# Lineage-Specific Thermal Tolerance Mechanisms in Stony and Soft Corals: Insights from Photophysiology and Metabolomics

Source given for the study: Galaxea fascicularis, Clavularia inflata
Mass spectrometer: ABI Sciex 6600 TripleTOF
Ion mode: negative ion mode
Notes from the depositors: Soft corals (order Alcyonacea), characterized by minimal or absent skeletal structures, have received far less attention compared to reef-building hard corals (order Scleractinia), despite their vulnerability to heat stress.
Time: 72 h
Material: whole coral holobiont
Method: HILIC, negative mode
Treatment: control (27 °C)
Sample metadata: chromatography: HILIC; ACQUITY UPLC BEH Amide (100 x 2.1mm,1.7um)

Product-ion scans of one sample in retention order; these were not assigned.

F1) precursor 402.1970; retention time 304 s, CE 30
HIGH [30-100%]: 328.1951	372.1806 | MID [5-30%]: 61.9907

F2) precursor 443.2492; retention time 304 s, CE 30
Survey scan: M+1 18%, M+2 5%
HIGH [30-100%]: 128.0309	408.2179	425.2361

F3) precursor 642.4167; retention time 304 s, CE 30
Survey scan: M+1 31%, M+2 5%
HIGH [30-100%]: 598.3913	642.4218 | MID [5-30%]: 598.3660

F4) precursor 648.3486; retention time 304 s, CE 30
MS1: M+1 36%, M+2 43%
HIGH [30-100%]: 612.3730 | MID [5-30%]: 427.2691	648.3508

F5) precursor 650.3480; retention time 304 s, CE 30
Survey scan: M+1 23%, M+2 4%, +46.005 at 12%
HIGH [30-100%]: 612.3593	612.3872	614.3867 | MID [5-30%]: 427.2699	428.2881

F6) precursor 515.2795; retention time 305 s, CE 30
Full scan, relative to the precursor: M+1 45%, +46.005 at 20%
HIGH [30-100%]: 471.2547 | MID [5-30%]: 515.2863 | LOW [0-5%]: 454.2182

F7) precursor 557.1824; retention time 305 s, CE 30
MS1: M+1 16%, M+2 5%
HIGH [30-100%]: 61.9882 | MID [5-30%]: 251.1064	469.2620	513.2856	527.3659

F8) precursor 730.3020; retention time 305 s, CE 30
HIGH [30-100%]: 116.9310	686.0806	730.3083

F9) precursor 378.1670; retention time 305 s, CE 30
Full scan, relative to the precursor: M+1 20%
HIGH [30-100%]: 126.0564	169.0933	343.1330 | MID [5-30%]: 124.0781	195.0791	263.1237

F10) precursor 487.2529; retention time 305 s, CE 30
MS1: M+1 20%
HIGH [30-100%]: 443.2216	457.2467	487.2575 | MID [5-30%]: 342.2189	372.2258	413.2525	457.2883	469.2336 | LOW [0-5%]: 131.0433	172.1106	215.1086	245.1283	342.2056	354.2213	455.7852

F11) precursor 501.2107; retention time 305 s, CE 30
HIGH [30-100%]: 342.2096	457.2249	457.2451	484.1942 | MID [5-30%]: 131.0482	148.0442	172.1097	272.1629	316.1237	342.2253	471.2539 | LOW [0-5%]: 272.1479

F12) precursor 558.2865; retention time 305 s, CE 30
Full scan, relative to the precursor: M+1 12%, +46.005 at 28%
HIGH [30-100%]: 272.1375	514.2577	528.2789	558.2897 | MID [5-30%]: 61.9867	128.0406	439.2816	470.2502	514.2861

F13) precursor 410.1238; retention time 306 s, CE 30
HIGH [30-100%]: 152.9961 | MID [5-30%]: 78.9574

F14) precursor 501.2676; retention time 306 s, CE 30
HIGH [30-100%]: 342.2085	439.2286	457.2316	457.2477	483.2548	484.1712	501.2644 | MID [5-30%]: 131.0478	148.0396	172.1070	183.0860	201.0990	224.1412	272.1433	272.1583	316.1333	352.1550	457.1978	484.1929

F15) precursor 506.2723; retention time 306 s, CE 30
HIGH [30-100%]: 241.1183	417.2134	443.2242	443.2641	462.2854 | MID [5-30%]: 95.0266	417.2359

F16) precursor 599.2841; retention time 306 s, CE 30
HIGH [30-100%]: 260.1389	369.1822	495.2706	509.2338	555.2285	555.2614	581.3265	581.3824	599.2752 | MID [5-30%]: 81.0036	371.2004

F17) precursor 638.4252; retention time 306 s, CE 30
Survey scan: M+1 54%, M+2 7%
HIGH [30-100%]: 638.4246 | LOW [0-5%]: 503.0302

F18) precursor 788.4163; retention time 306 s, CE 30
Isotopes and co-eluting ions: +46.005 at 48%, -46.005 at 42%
HIGH [30-100%]: 788.4144 | MID [5-30%]: 638.4141	758.4260

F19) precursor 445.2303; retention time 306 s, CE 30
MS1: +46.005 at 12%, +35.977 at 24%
HIGH [30-100%]: 410.1881 | MID [5-30%]: 242.1309

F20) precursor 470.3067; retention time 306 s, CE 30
HIGH [30-100%]: 61.9868	131.0798	453.2811

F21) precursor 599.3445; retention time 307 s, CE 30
HIGH [30-100%]: 599.3494 | MID [5-30%]: 537.2576	555.2616	555.2798	564.3140	581.3147	581.3376	581.3688 | LOW [0-5%]: 241.1209

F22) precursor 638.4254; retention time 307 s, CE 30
HIGH [30-100%]: 638.4266 | LOW [0-5%]: 638.3467

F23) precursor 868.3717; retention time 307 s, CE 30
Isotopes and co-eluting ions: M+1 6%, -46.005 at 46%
HIGH [30-100%]: 868.3654 | MID [5-30%]: 833.3110	850.3673	850.3798

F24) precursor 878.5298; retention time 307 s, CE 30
HIGH [30-100%]: 265.1459 | MID [5-30%]: 613.3592

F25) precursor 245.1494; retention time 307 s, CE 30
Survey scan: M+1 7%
HIGH [30-100%]: 74.0246

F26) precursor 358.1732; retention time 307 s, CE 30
HIGH [30-100%]: 61.9886	129.1016

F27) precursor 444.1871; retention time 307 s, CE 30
HIGH [30-100%]: 444.2249

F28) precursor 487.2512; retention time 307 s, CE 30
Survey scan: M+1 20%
HIGH [30-100%]: 457.2412 | MID [5-30%]: 127.0486	215.1142	443.2220	469.2466

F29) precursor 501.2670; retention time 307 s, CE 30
HIGH [30-100%]: 457.2298	457.2481	467.1606 | MID [5-30%]: 131.0417	148.0405	224.1412	257.1609	272.1317	316.1351	342.2201	466.2253	484.1706	501.2719 | LOW [0-5%]: 61.9891

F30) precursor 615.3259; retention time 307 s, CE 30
HIGH [30-100%]: 615.3337 | MID [5-30%]: 597.3273
